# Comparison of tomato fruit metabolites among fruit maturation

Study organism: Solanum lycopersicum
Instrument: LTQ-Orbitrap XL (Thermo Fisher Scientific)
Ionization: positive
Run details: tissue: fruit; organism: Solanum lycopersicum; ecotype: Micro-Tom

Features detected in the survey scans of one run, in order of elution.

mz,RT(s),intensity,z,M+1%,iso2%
132.102,56,3.8e5,-,-,-
174.076,56,3.7e5,-,-,-
122.027,56,3.3e5,-,-,-
284.099,56,3.3e5,-,-,-
120.066,56,3.0e5,-,-,-
377.048,56,3.0e5,-,-,-
136.062,56,3.0e5,-,-,-
119.016,56,2.9e5,-,-,-
170.081,56,2.8e5,-,-,-
188.092,56,2.7e5,-,-,-
192.033,56,2.5e5,-,-,-
690.187,56,2.1e5,-,-,-
258.110,56,2.0e5,-,-,-
364.065,56,2.0e5,-,-,-
381.096,56,1.9e5,-,-,-
256.129,56,1.9e5,-,-,-
206.102,56,1.7e5,-,-,-
144.102,56,1.7e5,-,-,-
222.097,56,1.6e5,-,-,-
349.067,56,1.5e5,-,-,-
325.043,56,1.5e5,-,-,-
381.061,56,1.5e5,-,-,-
305.063,56,1.4e5,-,-,-
189.123,56,1.4e5,-,-,-
109.032,56,1.3e5,-,-,-
330.118,56,1.3e5,-,-,-
324.049,56,1.2e5,-,-,-
703.170,56,1.2e5,-,-,-
327.449,56,1.2e5,-,-,-
241.155,56,1.2e5,-,-,-
223.118,56,1.2e5,-,-,-
706.181,56,1.2e5,-,-,-
482.107,56,1.1e5,-,-,-
245.077,56,1.1e5,-,-,-
219.097,56,1.0e5,-,-,-
158.081,56,1.0e5,-,-,-
296.098,56,9.1e4,-,-,-
310.113,56,8.9e4,-,-,-
344.091,56,8.4e4,-,-,-
263.087,56,8.0e4,-,-,-
335.037,56,7.8e4,-,-,-
199.149,56,7.3e4,-,-,-
511.106,56,6.2e4,-,-,-
1107.250,56,6.2e4,-,-,-
704.122,56,6.1e4,-,-,-
705.115,56,5.7e4,-,-,-
645.164,56,4.7e4,-,-,-
381.088,57,3.7e5,-,-,-
393.043,57,3.4e5,1,15,-
147.029,57,3.1e5,-,-,-
116.034,57,3.1e5,-,-,-
363.069,57,2.7e5,-,-,-
129.018,57,2.6e5,-,-,-
133.032,57,1.8e5,-,-,-
157.013,57,1.7e5,-,-,-
133.061,57,1.5e5,-,-,-
473.105,57,1.4e5,-,-,-
199.154,57,1.4e5,-,-,-
261.037,57,1.3e5,-,-,-
106.050,57,1.3e5,-,-,-
326.072,57,1.3e5,-,-,-
342.140,57,1.2e5,-,-,-
160.060,57,1.1e5,-,-,-
172.060,57,1.1e5,-,-,-
765.135,57,1.1e5,-,-,-
104.053,57,9.0e4,-,-,-
147.079,57,8.0e4,-,-,-
181.071,57,7.1e4,-,-,-
577.771,57,7.0e4,-,-,-
200.032,57,6.9e4,-,-,-
251.076,57,6.7e4,-,-,-
337.077,57,6.7e4,-,-,-
577.692,57,6.4e4,-,-,-
683.143,57,5.8e4,-,-,-
230.177,57,5.3e4,-,-,-
231.398,57,4.9e4,-,-,-
189.773,57,4.6e4,-,-,-
407.043,58,1.4e5,-,-,-
385.061,58,1.1e5,-,-,-
577.642,58,6.9e4,-,-,-
276.938,58,6.7e4,-,-,-
577.756,58,6.7e4,-,-,-
244.022,58,5.4e4,-,-,-
206.066,58,4.8e4,-,-,-
231.001,59,3.0e5,-,-,-
231.002,59,2.9e5,-,-,-
230.979,59,2.9e5,-,-,-
953.179,59,1.8e5,1,38,-
327.444,59,1.2e5,-,-,-
443.095,59,1.2e5,-,-,-
787.103,59,1.0e5,-,-,-
577.664,59,8.7e4,-,-,-
261.009,59,7.9e4,-,-,-
546.135,59,7.6e4,2,78,-
577.573,59,6.9e4,-,-,-
349.089,59,6.9e4,-,-,-
462.971,59,6.5e4,-,-,-
304.150,59,6.1e4,-,-,-
577.512,59,5.5e4,-,-,-
398.053,59,5.1e4,-,-,-
268.946,61,4.3e5,-,-,-
395.067,61,3.6e5,1,14,13
899.236,61,2.8e5,1,40,9
332.074,61,2.1e5,-,-,-
749.147,61,1.9e5,1,36,-
803.090,61,1.2e5,-,-,-
655.097,61,1.1e5,-,-,-
252.027,61,1.0e5,-,-,-
408.030,61,9.6e4,-,-,-
471.091,61,8.5e4,-,-,-
214.071,61,7.2e4,-,-,-
270.037,61,6.7e4,-,-,-
841.046,61,6.1e4,-,-,-
569.083,61,5.0e4,-,-,-
294.118,62,1.5e5,-,-,-
276.108,62,9.3e4,-,-,-
575.130,62,7.4e4,-,-,-
577.728,62,7.2e4,-,-,-
631.148,62,6.4e4,-,-,-
552.177,63,1.9e5,-,-,-
256.030,63,1.2e5,-,-,-
669.154,63,9.8e4,-,-,-
383.066,63,9.3e4,2,41,-
523.187,63,9.0e4,-,-,-
894.294,63,8.5e4,-,-,-
327.453,63,8.4e4,-,-,-
139.095,63,6.4e4,-,-,-
931.186,63,5.9e4,-,-,-
189.748,63,5.8e4,-,-,-
702.266,64,2.4e5,1,28,-
259.081,64,2.1e5,-,-,-
307.102,64,2.0e5,-,-,-
685.240,64,1.2e5,-,-,-
199.156,64,1.0e5,-,-,-
505.176,64,7.5e4,-,-,-
783.217,64,6.3e4,-,-,-
505.007,64,6.1e4,-,-,-
302.039,65,1.0e5,-,-,-
444.986,65,6.6e4,-,-,-
441.100,65,5.8e4,-,-,-
199.181,65,4.9e4,-,-,-
765.123,65,4.5e4,-,-,-
214.011,67,2.3e5,-,-,-
522.203,67,1.6e5,-,-,-
210.065,67,6.8e4,-,-,-
176.055,68,3.9e5,-,-,-
589.070,68,3.4e5,1,20,-
330.139,68,8.2e4,-,-,-
257.138,68,4.8e4,-,-,-
195.123,68,4.8e4,-,-,-
603.072,69,6.4e4,-,-,-
282.021,70,1.1e5,-,-,-
226.011,70,1.0e5,-,-,-
349.025,70,8.3e4,-,-,-
315.048,70,6.4e4,-,-,-
555.026,70,6.0e4,-,-,-
446.975,70,5.4e4,-,-,-
751.135,70,5.0e4,-,-,-
362.999,70,4.7e4,-,-,-
325.043,71,1.7e5,-,-,-
619.044,71,1.5e5,-,-,-
175.060,71,8.6e4,-,-,-
128.042,71,6.2e4,-,-,-
369.011,71,5.7e4,-,-,-
476.936,71,5.1e4,-,-,-
290.160,71,4.5e4,-,-,-
427.017,73,3.1e5,-,-,-
379.038,73,2.2e5,-,-,-
284.018,73,1.0e5,-,-,-
351.014,73,7.5e4,-,-,-
428.037,73,6.5e4,-,-,-
322.113,73,6.5e4,-,-,-
194.081,73,6.3e4,-,-,-
122.096,73,6.1e4,-,-,-
229.975,73,5.9e4,-,-,-
171.065,73,4.7e4,-,-,-
309.998,74,2.7e5,-,-,-
287.980,74,1.8e5,-,-,-
810.917,74,1.4e5,-,-,-
422.986,74,1.4e5,-,-,-
300.024,74,9.8e4,-,-,-
141.959,74,8.1e4,-,-,-
371.316,74,5.8e4,-,-,-
182.985,74,4.9e4,-,-,-
262.998,74,4.6e4,-,-,-
141.018,75,2.9e5,-,-,-
662.214,75,1.5e5,-,-,-
210.097,75,7.6e4,-,-,-
492.192,75,7.3e4,-,-,-
300.129,75,7.2e4,-,-,-
1118.723,75,4.6e4,-,-,-
427.100,77,2.2e5,-,-,-
631.008,77,1.9e5,-,-,-
439.984,77,1.3e5,-,-,-
436.985,77,7.4e4,-,-,-
475.166,77,4.8e4,-,-,-
506.172,77,4.7e4,-,-,-
251.070,78,4.3e5,-,-,-
222.097,78,3.2e5,-,-,-
238.092,78,3.2e5,-,-,-
